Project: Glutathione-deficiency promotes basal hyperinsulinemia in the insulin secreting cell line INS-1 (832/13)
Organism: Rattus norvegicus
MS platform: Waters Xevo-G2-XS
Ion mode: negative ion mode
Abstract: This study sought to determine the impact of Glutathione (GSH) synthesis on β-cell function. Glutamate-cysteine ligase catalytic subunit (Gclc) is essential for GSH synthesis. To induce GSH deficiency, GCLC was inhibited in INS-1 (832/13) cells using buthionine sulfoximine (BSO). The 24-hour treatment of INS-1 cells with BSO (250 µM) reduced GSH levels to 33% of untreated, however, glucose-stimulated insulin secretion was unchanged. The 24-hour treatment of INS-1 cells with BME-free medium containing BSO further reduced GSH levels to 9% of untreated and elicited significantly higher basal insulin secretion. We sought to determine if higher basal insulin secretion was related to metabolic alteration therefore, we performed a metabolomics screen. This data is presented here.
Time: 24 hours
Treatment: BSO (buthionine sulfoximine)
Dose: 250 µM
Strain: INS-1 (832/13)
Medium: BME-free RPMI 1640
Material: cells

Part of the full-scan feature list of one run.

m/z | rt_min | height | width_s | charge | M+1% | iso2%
242.366 | 6.03 | 6.1e4 | 1 | - | - | -
78.957 | 6.03 | 6.0e4 | 3 | - | - | -
231.060 | 6.03 | 5.3e4 | 3 | - | - | -
152.994 | 6.03 | 4.9e4 | 3 | - | - | -
316.440 | 6.03 | 3.3e4 | 2 | - | - | -
383.115 | 6.03 | 2.6e4 | 3 | - | - | -
830.322 | 6.03 | 2.1e4 | 3 | 1 | 26 | 7
168.042 | 6.03 | 1.7e4 | 3 | 1 | 5 | -
707.195 | 6.03 | 1.5e4 | 3 | 1 | 22 | 8
185.021 | 6.03 | 1.4e4 | 3 | - | - | -
398.119 | 6.03 | 1.2e4 | 3 | 1 | 16 | -
956.330 | 6.03 | 1.1e4 | 2 | 1 | 29 | 11
494.192 | 6.03 | 9.1e3 | 4 | 1 | 22 | -
964.300 | 6.03 | 8.9e3 | 3 | 1 | 32 | 11
410.098 | 6.03 | 8.8e3 | 3 | - | - | -
375.152 | 6.03 | 6.7e3 | 3 | 1 | 19 | -
450.091 | 6.03 | 5.7e3 | 3 | 1 | 15 | -
454.122 | 6.03 | 5.7e3 | 3 | - | - | -
942.319 | 6.03 | 5.6e3 | 2 | 1 | 37 | -
1087.429 | 6.03 | 5.3e3 | 2 | 1 | 39 | -
388.146 | 6.03 | 5.1e3 | 3 | 1 | 24 | -
319.093 | 6.03 | 4.8e3 | 5 | - | - | -
442.125 | 6.03 | 4.6e4 | 2 | 1 | 12 | -
226.048 | 6.03 | 3.8e4 | 3 | - | - | -
243.237 | 6.03 | 1.2e4 | 2 | - | - | -
499.181 | 6.03 | 9.2e3 | 2 | 1 | 20 | -
816.310 | 6.03 | 6.4e3 | 2 | - | - | -
537.206 | 6.04 | 2.2e4 | 2 | 1 | 15 | -
218.067 | 6.04 | 6.8e3 | 4 | - | - | -
417.160 | 6.04 | 5.9e3 | 4 | - | - | -
236.076 | 6.05 | 3.7e4 | 4 | - | - | -
280.406 | 6.05 | 9.4e3 | 2 | - | - | -
116.034 | 6.05 | 8.8e3 | 4 | - | - | -
328.111 | 6.05 | 2.7e4 | 4 | 1 | 16 | -
287.087 | 6.05 | 2.5e4 | 3 | - | - | -
301.101 | 6.05 | 9.2e3 | 3 | - | - | -
227.112 | 6.05 | 8.8e3 | 4 | - | - | -
344.111 | 6.05 | 6.1e3 | 4 | 1 | 20 | -
407.128 | 6.06 | 4.3e4 | 3 | - | - | -
343.112 | 6.06 | 3.9e4 | 3 | - | - | -
328.114 | 6.06 | 3.0e4 | 3 | 1 | 14 | -
463.153 | 6.06 | 1.6e4 | 4 | - | - | -
373.123 | 6.06 | 1.3e4 | 5 | - | - | -
227.115 | 6.06 | 9.3e3 | 4 | - | - | -
362.106 | 6.06 | 9.1e3 | 4 | 1 | 31 | -
251.097 | 6.06 | 4.9e3 | 8 | - | - | -
448.153 | 6.06 | 3.5e4 | 5 | - | - | -
337.112 | 6.08 | 5.0e3 | 5 | - | - | -
583.195 | 6.09 | 1.2e4 | 4 | 1 | 26 | -
457.154 | 6.09 | 7.8e3 | 5 | 1 | 25 | -
399.142 | 6.09 | 2.1e4 | 3 | 1 | 19 | 9
305.098 | 6.09 | 1.2e4 | 12 | 1 | 18 | -
1181.464 | 6.09 | 6.9e3 | 4 | 2 | 102 | -
493.164 | 6.09 | 6.3e3 | 6 | - | - | -
396.115 | 6.10 | 2.7e4 | 2 | 1 | 17 | -
1180.973 | 6.10 | 6.4e3 | 4 | 2 | 118 | -
418.185 | 6.10 | 1.6e4 | 3 | - | - | -
408.160 | 6.11 | 1.1e4 | 3 | 1 | 21 | -
365.080 | 6.11 | 1.1e4 | 6 | - | - | -
255.232 | 6.11 | 6.3e3 | 14 | - | - | -
469.156 | 6.11 | 5.1e3 | 7 | 1 | 32 | -
374.085 | 6.12 | 1.0e4 | 7 | - | - | -
608.790 | 6.12 | 1.0e4 | 3 | 2 | 74 | -
172.957 | 6.13 | 2.1e4 | 5 | - | - | -
196.993 | 6.13 | 8.9e3 | 5 | - | - | -
232.925 | 6.13 | 5.4e3 | 2 | - | - | -
286.061 | 6.13 | 5.2e3 | 6 | - | - | -
154.946 | 6.13 | 1.3e4 | 5 | - | - | -
307.114 | 6.14 | 5.6e3 | 9 | - | - | -
270.063 | 6.14 | 6.2e4 | 3 | 1 | 9 | -
182.021 | 6.14 | 2.1e4 | 5 | 1 | 5 | -
255.146 | 6.14 | 8.2e3 | 1 | - | - | -
230.040 | 6.14 | 6.6e3 | 6 | - | - | -
319.111 | 6.14 | 5.3e3 | 2 | - | - | -
270.066 | 6.15 | 5.9e4 | 2 | 1 | 10 | -
626.171 | 6.15 | 5.1e3 | 2 | - | - | -
161.045 | 6.15 | 1.9e4 | 3 | - | - | -
367.106 | 6.15 | 1.7e4 | 2 | - | - | -
506.136 | 6.15 | 1.2e4 | 3 | - | - | -
479.116 | 6.15 | 8.8e3 | 2 | 1 | 22 | 36
333.057 | 6.15 | 7.4e3 | 4 | - | - | -
221.013 | 6.15 | 5.5e3 | 3 | - | - | -
366.113 | 6.15 | 5.3e3 | 2 | - | - | -
252.101 | 6.15 | 4.9e3 | 2 | - | - | -
681.238 | 6.15 | 4.7e3 | 3 | 1 | 31 | -
239.078 | 6.16 | 4.7e4 | 3 | 1 | 9 | -
225.061 | 6.16 | 7.3e3 | 3 | - | - | -
322.068 | 6.16 | 5.0e3 | 3 | - | - | -
382.097 | 6.17 | 1.4e4 | 2 | - | - | -
427.108 | 6.17 | 1.3e4 | 2 | - | - | -
597.190 | 6.17 | 1.2e4 | 2 | - | - | -
391.099 | 6.17 | 7.6e3 | 1 | - | - | -
517.141 | 6.18 | 1.8e4 | 2 | 1 | 18 | -
382.102 | 6.18 | 1.1e4 | 3 | - | - | -
556.160 | 6.18 | 9.0e3 | 4 | - | - | -
615.188 | 6.18 | 7.8e3 | 2 | 1 | 25 | -
555.180 | 6.18 | 5.2e3 | 5 | - | - | -
556.165 | 6.18 | 9.5e3 | 6 | 1 | 51 | -
418.102 | 6.19 | 2.1e4 | 2 | 1 | 15 | 8
941.143 | 6.19 | 6.2e3 | 3 | 1 | 21 | 14
1162.204 | 6.20 | 4.3e4 | 2 | 1 | 29 | 9
296.051 | 6.20 | 2.7e4 | 4 | 1 | 9 | 3
495.159 | 6.20 | 1.6e4 | 2 | - | - | -
508.143 | 6.20 | 9.8e3 | 2 | 1 | 16 | -
281.027 | 6.20 | 5.7e3 | 2 | - | - | -
236.029 | 6.20 | 5.2e3 | 4 | - | - | -
214.315 | 6.20 | 6.8e4 | 3 | - | - | -
78.957 | 6.20 | 5.0e4 | 3 | - | - | -
152.994 | 6.20 | 3.4e4 | 3 | - | - | -
140.011 | 6.20 | 2.5e4 | 3 | - | - | -
903.168 | 6.20 | 1.7e4 | 2 | 1 | 35 | 21
442.167 | 6.20 | 1.3e4 | 2 | 1 | 21 | -
941.135 | 6.20 | 6.3e3 | 3 | 1 | 21 | 14
467.059 | 6.20 | 6.1e3 | 4 | 1 | 17 | -
219.063 | 6.20 | 5.2e3 | 2 | - | - | -
451.300 | 6.21 | 1.8e4 | 3 | - | - | -
227.115 | 6.21 | 5.6e3 | 3 | - | - | -
621.219 | 6.21 | 7.7e3 | 5 | 1 | 32 | 11
719.257 | 6.21 | 6.2e3 | 5 | 1 | 36 | -
648.220 | 6.21 | 5.2e3 | 4 | 1 | 32 | -
864.176 | 6.22 | 5.9e3 | 3 | 1 | 37 | 14
431.585 | 6.22 | 2.0e4 | 3 | 2 | 30 | -
864.186 | 6.22 | 5.8e3 | 3 | 1 | 38 | 14
511.214 | 6.23 | 4.0e4 | 2 | 1 | 18 | 4
299.025 | 6.23 | 3.5e4 | 3 | 1 | 6 | 2
909.380 | 6.23 | 3.1e4 | 3 | 1 | 39 | 14
474.128 | 6.23 | 1.9e4 | 5 | 1 | 15 | -
454.183 | 6.23 | 1.9e4 | 3 | 2 | 42 | -
507.100 | 6.23 | 1.6e4 | 3 | 1 | 16 | -
427.108 | 6.23 | 1.1e4 | 2 | 1 | 17 | -
484.140 | 6.23 | 9.6e3 | 3 | 1 | 20 | -
406.151 | 6.23 | 5.2e3 | 3 | 1 | 28 | -
274.177 | 6.23 | 4.8e4 | 3 | 1 | 11 | -
382.098 | 6.23 | 9.9e3 | 2 | - | - | -
931.360 | 6.23 | 9.6e3 | 3 | 1 | 49 | 22
391.099 | 6.23 | 7.5e3 | 2 | - | - | -
196.994 | 6.24 | 7.5e3 | 8 | - | - | -
520.226 | 6.24 | 5.5e3 | 2 | - | - | -
270.066 | 6.24 | 1.4e4 | 4 | - | - | -
359.154 | 6.24 | 1.1e4 | 3 | 1 | 16 | -
240.130 | 6.24 | 5.6e3 | 3 | - | - | -
232.925 | 6.24 | 5.5e3 | 4 | - | - | -
117.017 | 6.25 | 5.8e4 | 3 | - | - | -
376.101 | 6.26 | 2.6e4 | 3 | 1 | 17 | -
121.031 | 6.26 | 1.7e4 | 3 | - | - | -
256.057 | 6.26 | 5.7e3 | 5 | - | - | -
322.068 | 6.26 | 5.5e3 | 4 | 1 | 17 | -
436.227 | 6.26 | 5.1e3 | 3 | - | - | -
321.057 | 6.26 | 5.0e3 | 3 | - | - | -
398.121 | 6.26 | 4.8e3 | 3 | - | - | -
473.115 | 6.26 | 6.4e3 | 3 | - | - | -
116.034 | 6.27 | 1.1e4 | 3 | - | - | -
318.077 | 6.27 | 4.9e3 | 4 | - | - | -
172.957 | 6.28 | 2.2e4 | 8 | - | - | -
236.076 | 6.28 | 1.4e4 | 3 | - | - | -
154.946 | 6.28 | 1.2e4 | 8 | - | - | -
154.061 | 6.29 | 1.3e4 | 8 | - | - | -
628.333 | 6.29 | 8.7e3 | 3 | 1 | 21 | -
566.195 | 6.29 | 1.8e4 | 3 | - | - | -
519.215 | 6.29 | 7.1e3 | 4 | - | - | -
470.195 | 6.29 | 5.8e3 | 4 | - | - | -
267.073 | 6.30 | 1.3e4 | 2 | - | - | -
520.218 | 6.30 | 1.3e4 | 4 | - | - | -
588.231 | 6.30 | 5.7e3 | 4 | - | - | -
188.055 | 6.30 | 4.5e4 | 3 | 1 | 7 | -
589.236 | 6.30 | 2.5e4 | 3 | - | - | -
441.164 | 6.30 | 1.2e4 | 3 | 1 | 13 | -
440.160 | 6.30 | 7.5e3 | 3 | - | - | -
313.111 | 6.30 | 5.5e3 | 3 | - | - | -
170.044 | 6.30 | 5.2e3 | 3 | - | - | -
470.187 | 6.30 | 5.0e3 | 4 | - | - | -
427.146 | 6.30 | 5.0e3 | 3 | 1 | 23 | -
472.208 | 6.30 | 4.9e3 | 3 | - | - | -
388.121 | 6.31 | 5.2e4 | 3 | - | - | -
391.123 | 6.31 | 2.8e4 | 3 | - | - | -
351.142 | 6.31 | 2.3e4 | 3 | - | - | -
390.119 | 6.31 | 1.7e4 | 3 | - | - | -
414.138 | 6.31 | 1.7e4 | 4 | - | - | -
387.119 | 6.31 | 1.3e4 | 3 | - | - | -
497.210 | 6.31 | 1.3e4 | 3 | - | - | -
508.218 | 6.31 | 1.2e4 | 4 | - | - | -
507.216 | 6.31 | 7.4e3 | 4 | - | - | -
289.103 | 6.31 | 5.7e3 | 3 | - | - | -
302.060 | 6.31 | 5.3e3 | 5 | - | - | -
498.213 | 6.31 | 5.4e4 | 3 | - | - | -
411.164 | 6.31 | 4.3e4 | 3 | - | - | -
308.118 | 6.31 | 2.7e4 | 4 | - | - | -
571.240 | 6.31 | 2.2e4 | 3 | 1 | 13 | -
127.050 | 6.31 | 1.9e4 | 8 | - | - | -
385.133 | 6.31 | 1.6e4 | 3 | - | - | -
458.190 | 6.31 | 1.5e4 | 3 | - | - | -
570.234 | 6.31 | 1.1e4 | 2 | - | - | -
413.375 | 6.31 | 1.1e4 | 2 | - | - | -
410.158 | 6.31 | 6.5e3 | 3 | - | - | -
247.093 | 6.31 | 5.7e3 | 5 | - | - | -
398.150 | 6.32 | 3.8e4 | 3 | - | - | -
457.158 | 6.32 | 1.8e4 | 3 | - | - | -
397.146 | 6.32 | 8.9e3 | 3 | - | - | -
530.212 | 6.32 | 7.9e3 | 3 | - | - | -
238.094 | 6.32 | 6.9e3 | 7 | - | - | -
229.082 | 6.32 | 6.1e3 | 2 | - | - | -
620.245 | 6.32 | 6.1e3 | 2 | 1 | 17 | 14
348.089 | 6.32 | 5.5e3 | 3 | 1 | 34 | -
506.160 | 6.32 | 1.2e4 | 2 | - | - | -
222.098 | 6.32 | 9.5e3 | 4 | - | - | -
314.097 | 6.32 | 6.0e3 | 3 | - | - | -
348.093 | 6.32 | 5.8e3 | 3 | - | - | -
344.108 | 6.32 | 5.7e3 | 3 | - | - | -
386.119 | 6.33 | 9.7e3 | 3 | - | - | -
555.163 | 6.33 | 6.0e3 | 2 | - | - | -
434.139 | 6.33 | 5.8e3 | 3 | - | - | -
301.070 | 6.33 | 5.1e3 | 4 | - | - | -
94.979 | 6.34 | 9.9e3 | 18 | - | - | -
376.101 | 6.35 | 1.5e4 | 7 | - | - | -
293.099 | 6.35 | 1.7e4 | 3 | - | - | -
642.244 | 6.35 | 1.5e4 | 2 | - | - | -
324.094 | 6.35 | 1.1e4 | 3 | - | - | -
641.241 | 6.35 | 1.0e4 | 2 | - | - | -
104.034 | 6.35 | 9.5e3 | 6 | - | - | -
466.169 | 6.35 | 5.4e3 | 3 | - | - | -
500.196 | 6.36 | 3.5e4 | 2 | 1 | 23 | 5
176.055 | 6.36 | 2.0e4 | 5 | - | - | -
245.076 | 6.36 | 1.5e4 | 1 | - | - | -
435.124 | 6.36 | 1.3e4 | 3 | 1 | 31 | -
259.093 | 6.36 | 9.2e3 | 9 | - | - | -
244.061 | 6.36 | 6.6e3 | 3 | - | - | -
500.201 | 6.36 | 4.5e4 | 3 | 1 | 18 | 4
168.027 | 6.36 | 4.5e4 | 6 | 1 | 6 | -
596.204 | 6.36 | 1.1e4 | 3 | 1 | 30 | -
118.049 | 6.36 | 1.1e4 | 6 | - | - | -
251.097 | 6.36 | 4.9e3 | 4 | - | - | -
449.137 | 6.36 | 4.8e3 | 2 | - | - | -
337.061 | 6.37 | 2.6e4 | 4 | 1 | 11 | 5
380.059 | 6.37 | 2.5e4 | 6 | 1 | 15 | 11
281.106 | 6.37 | 1.5e4 | 5 | - | - | -
359.044 | 6.37 | 1.4e4 | 5 | 1 | 12 | -
101.023 | 6.37 | 4.9e3 | 5 | - | - | -
314.103 | 6.37 | 4.7e3 | 4 | - | - | -
146.846 | 6.37 | 5.2e4 | 3 | - | - | -
128.296 | 6.37 | 3.4e4 | 2 | - | - | -
148.048 | 6.37 | 3.3e4 | 3 | - | - | -
146.381 | 6.37 | 1.9e4 | 2 | - | - | -
241.083 | 6.37 | 1.6e4 | 3 | - | - | -
586.175 | 6.37 | 1.3e4 | 3 | 1 | 28 | 12
331.056 | 6.37 | 8.1e3 | 3 | - | - | -
149.054 | 6.37 | 7.1e3 | 2 | - | - | -
572.080 | 6.37 | 6.2e3 | 3 | 1 | 18 | -
206.011 | 6.37 | 5.8e3 | 2 | 1 | 19 | -
151.061 | 6.38 | 3.4e4 | 3 | - | - | -
133.051 | 6.38 | 1.0e4 | 3 | - | - | -
369.141 | 6.38 | 6.7e3 | 3 | 1 | 20 | -
150.057 | 6.38 | 5.0e3 | 4 | - | - | -
304.058 | 6.38 | 4.7e3 | 3 | - | - | -
445.369 | 6.39 | 4.6e4 | 2 | - | - | -
246.100 | 6.39 | 1.6e4 | 3 | - | - | -
445.542 | 6.39 | 1.3e4 | 2 | - | - | -
407.167 | 6.39 | 8.8e3 | 3 | 1 | 28 | -
401.204 | 6.39 | 8.5e3 | 2 | 1 | 22 | -
265.109 | 6.39 | 7.9e3 | 3 | - | - | -
200.057 | 6.39 | 7.5e3 | 3 | - | - | -
186.076 | 6.39 | 6.7e3 | 3 | - | - | -
291.086 | 6.39 | 5.7e3 | 3 | - | - | -
290.088 | 6.39 | 3.1e4 | 3 | - | - | -
144.065 | 6.39 | 2.0e4 | 2 | - | - | -
246.097 | 6.39 | 1.7e4 | 3 | - | - | -
349.070 | 6.39 | 1.1e4 | 3 | - | - | -
218.067 | 6.39 | 1.0e4 | 3 | - | - | -
126.055 | 6.39 | 9.1e3 | 2 | - | - | -
640.170 | 6.39 | 5.7e3 | 2 | - | - | -
171.046 | 6.39 | 5.3e3 | 3 | - | - | -
156.065 | 6.39 | 5.1e3 | 2 | - | - | -
350.060 | 6.39 | 4.8e3 | 3 | - | - | -
563.257 | 6.40 | 7.1e4 | 2 | 1 | 21 | 5
180.085 | 6.40 | 6.2e4 | 2 | 1 | 6 | 2
476.149 | 6.40 | 4.4e4 | 3 | 1 | 24 | 6
545.213 | 6.40 | 3.3e4 | 3 | 1 | 22 | 9
307.433 | 6.40 | 3.2e4 | 2 | - | - | -
263.126 | 6.40 | 2.6e4 | 3 | - | - | -
143.081 | 6.40 | 1.5e4 | 3 | - | - | -
308.418 | 6.40 | 1.3e4 | 2 | - | - | -
498.131 | 6.40 | 1.1e4 | 3 | 1 | 20 | -
427.147 | 6.40 | 7.4e3 | 3 | 1 | 25 | -
1030.029 | 6.40 | 5.8e3 | 3 | 2 | 117 | -
263.123 | 6.40 | 2.5e4 | 3 | - | - | -
637.220 | 6.40 | 2.4e4 | 2 | 1 | 25 | -
325.184 | 6.40 | 9.4e3 | 10 | - | - | -
517.174 | 6.40 | 5.7e3 | 2 | - | - | -
174.040 | 6.41 | 6.7e4 | 3 | 1 | 7 | -
275.086 | 6.41 | 1.8e4 | 2 | - | - | -
405.160 | 6.41 | 1.0e4 | 2 | - | - | -
850.164 | 6.41 | 7.8e3 | 2 | 1 | 30 | -
566.180 | 6.41 | 6.1e3 | 4 | - | - | -
391.095 | 6.41 | 4.3e4 | 2 | 1 | 14 | 7
232.063 | 6.41 | 3.6e4 | 2 | 1 | 17 | 3
413.075 | 6.41 | 7.1e3 | 2 | - | - | -
333.056 | 6.41 | 5.9e3 | 3 | - | - | -
116.034 | 6.42 | 1.6e4 | 3 | 1 | 6 | -
424.578 | 6.42 | 1.1e4 | 3 | 2 | 32 | -
305.098 | 6.42 | 7.1e3 | 5 | - | - | -
495.161 | 6.42 | 5.4e3 | 3 | 1 | 38 | 20
231.337 | 6.42 | 5.1e3 | 1 | - | - | -
115.050 | 6.42 | 5.0e3 | 2 | - | - | -
367.106 | 6.43 | 4.9e4 | 2 | 1 | 13 | -
412.144 | 6.43 | 2.1e4 | 3 | - | - | -
366.109 | 6.43 | 9.8e3 | 3 | - | - | -
424.128 | 6.43 | 5.0e3 | 3 | - | - | -
373.136 | 6.43 | 5.7e3 | 3 | - | - | -
239.065 | 6.44 | 7.8e3 | 3 | 1 | 19 | -
301.065 | 6.44 | 2.0e4 | 2 | 1 | 16 | -
214.070 | 6.44 | 1.2e4 | 4 | 1 | 18 | -
784.152 | 6.45 | 3.3e4 | 3 | 1 | 28 | -
293.098 | 6.45 | 2.1e4 | 3 | - | - | -
267.110 | 6.45 | 2.0e4 | 2 | - | - | -
471.268 | 6.45 | 8.4e3 | 4 | 1 | 28 | -
173.056 | 6.45 | 7.3e3 | 3 | - | - | -
462.135 | 6.45 | 9.8e3 | 4 | - | - | -
114.018 | 6.46 | 4.7e4 | 3 | - | - | -
241.013 | 6.46 | 6.6e3 | 2 | - | - | -
132.295 | 6.47 | 4.6e4 | 3 | - | - | -
132.790 | 6.47 | 1.1e4 | 2 | - | - | -
331.013 | 6.47 | 8.4e3 | 5 | - | - | -
136.042 | 6.47 | 8.3e3 | 3 | - | - | -
448.113 | 6.47 | 4.5e4 | 7 | - | - | -
309.031 | 6.47 | 1.3e4 | 4 | - | - | -
320.986 | 6.47 | 7.6e3 | 5 | 1 | 19 | 42
539.111 | 6.48 | 6.9e3 | 3 | 1 | 26 | -
784.430 | 6.48 | 5.2e3 | 3 | 1 | 38 | -
191.018 | 6.48 | 6.7e3 | 7 | 1 | 13 | -
323.109 | 6.49 | 7.3e3 | 3 | 1 | 20 | -
252.091 | 6.50 | 1.7e4 | 3 | - | - | -
562.090 | 6.50 | 6.9e3 | 3 | 1 | 28 | -
154.011 | 6.50 | 6.8e3 | 8 | - | - | -
251.088 | 6.50 | 6.8e3 | 3 | - | - | -
364.119 | 6.50 | 3.8e4 | 3 | 1 | 14 | 7
136.963 | 6.50 | 2.0e4 | 5 | - | - | -
335.075 | 6.50 | 2.0e4 | 3 | - | - | -
572.079 | 6.51 | 2.0e4 | 2 | 1 | 17 | 6
335.072 | 6.51 | 1.8e4 | 3 | - | - | -
343.056 | 6.51 | 7.7e3 | 2 | - | - | -
299.066 | 6.51 | 5.7e3 | 2 | - | - | -
664.117 | 6.51 | 3.4e4 | 3 | 1 | 22 | 6
675.765 | 6.51 | 3.0e4 | 3 | 2 | 81 | -
433.120 | 6.51 | 7.4e3 | 3 | - | - | -
255.235 | 6.51 | 5.4e3 | 2 | - | - | -
314.964 | 6.52 | 1.3e4 | 3 | 1 | 16 | 9
392.107 | 6.52 | 4.8e3 | 9 | - | - | -
406.114 | 6.53 | 1.7e4 | 3 | 1 | 17 | -
449.118 | 6.53 | 1.5e4 | 3 | 1 | 23 | -
286.068 | 6.53 | 9.6e3 | 3 | - | - | -
422.111 | 6.53 | 8.5e3 | 3 | 1 | 18 | -
358.090 | 6.53 | 7.8e3 | 5 | 1 | 19 | -
405.122 | 6.53 | 5.6e3 | 3 | - | - | -
408.095 | 6.53 | 5.1e3 | 3 | 1 | 20 | -
214.049 | 6.53 | 4.3e4 | 4 | 1 | 6 | -
376.454 | 6.53 | 2.3e4 | 4 | - | - | -
290.981 | 6.53 | 1.8e4 | 2 | 1 | 12 | 6
435.172 | 6.53 | 1.2e4 | 4 | 1 | 19 | 6
174.969 | 6.53 | 9.1e3 | 3 | - | - | -
429.015 | 6.53 | 6.8e3 | 2 | 1 | 30 | -
387.137 | 6.53 | 5.8e3 | 2 | - | - | -
388.968 | 6.53 | 5.2e3 | 2 | - | - | -
686.837 | 6.53 | 4.9e3 | 3 | 2 | 91 | -
455.097 | 6.54 | 2.8e4 | 3 | 1 | 18 | -
288.036 | 6.54 | 8.1e3 | 4 | - | - | -
628.809 | 6.54 | 5.7e3 | 3 | 2 | 72 | -
71.013 | 6.54 | 5.1e3 | 5 | - | - | -
434.145 | 6.54 | 4.8e3 | 5 | - | - | -
274.025 | 6.54 | 1.4e4 | 3 | - | - | -
478.202 | 6.55 | 3.6e4 | 3 | 1 | 19 | 4
531.119 | 6.56 | 8.1e3 | 5 | 1 | 25 | -
321.051 | 6.56 | 5.0e3 | 3 | 1 | 16 | -
506.208 | 6.56 | 6.9e3 | 3 | 1 | 23 | -
992.478 | 6.56 | 5.7e3 | 4 | 2 | 103 | -
302.099 | 6.57 | 2.4e4 | 2 | - | - | -
550.146 | 6.59 | 5.5e3 | 3 | 1 | 26 | -
407.166 | 6.59 | 9.4e3 | 3 | - | - | -
502.178 | 6.59 | 6.9e3 | 2 | 1 | 22 | -
689.816 | 6.59 | 5.6e3 | 3 | 2 | 86 | -
352.996 | 6.61 | 5.6e4 | 2 | 1 | 9 | 58
356.993 | 6.61 | 1.9e4 | 2 | 1 | 11 | 7
382.100 | 6.61 | 6.2e3 | 3 | 1 | 19 | -
374.979 | 6.61 | 5.7e3 | 2 | - | - | -
225.098 | 6.62 | 2.1e4 | 3 | 1 | 10 | -
321.131 | 6.63 | 1.4e4 | 3 | - | - | -
464.174 | 6.63 | 9.1e3 | 2 | - | - | -
462.176 | 6.64 | 1.4e4 | 2 | - | - | -
254.990 | 6.64 | 1.1e4 | 3 | - | - | -
280.105 | 6.65 | 8.4e3 | 7 | - | - | -
920.959 | 6.65 | 8.3e3 | 3 | 2 | 100 | -
316.115 | 6.66 | 6.5e3 | 2 | 1 | 21 | -
288.087 | 6.66 | 7.3e3 | 2 | - | - | -
78.957 | 6.66 | 6.1e3 | 6 | - | - | -
393.149 | 6.66 | 4.8e3 | 3 | 1 | 20 | -
141.016 | 6.68 | 9.3e3 | 31 | - | - | -
308.417 | 6.68 | 2.4e4 | 3 | - | - | -
639.187 | 6.68 | 1.0e4 | 3 | 1 | 27 | 8
316.085 | 6.68 | 6.5e3 | 3 | - | - | -
246.097 | 6.68 | 6.1e3 | 4 | - | - | -
661.167 | 6.68 | 5.4e3 | 3 | 1 | 23 | -
168.027 | 6.68 | 5.1e3 | 6 | - | - | -
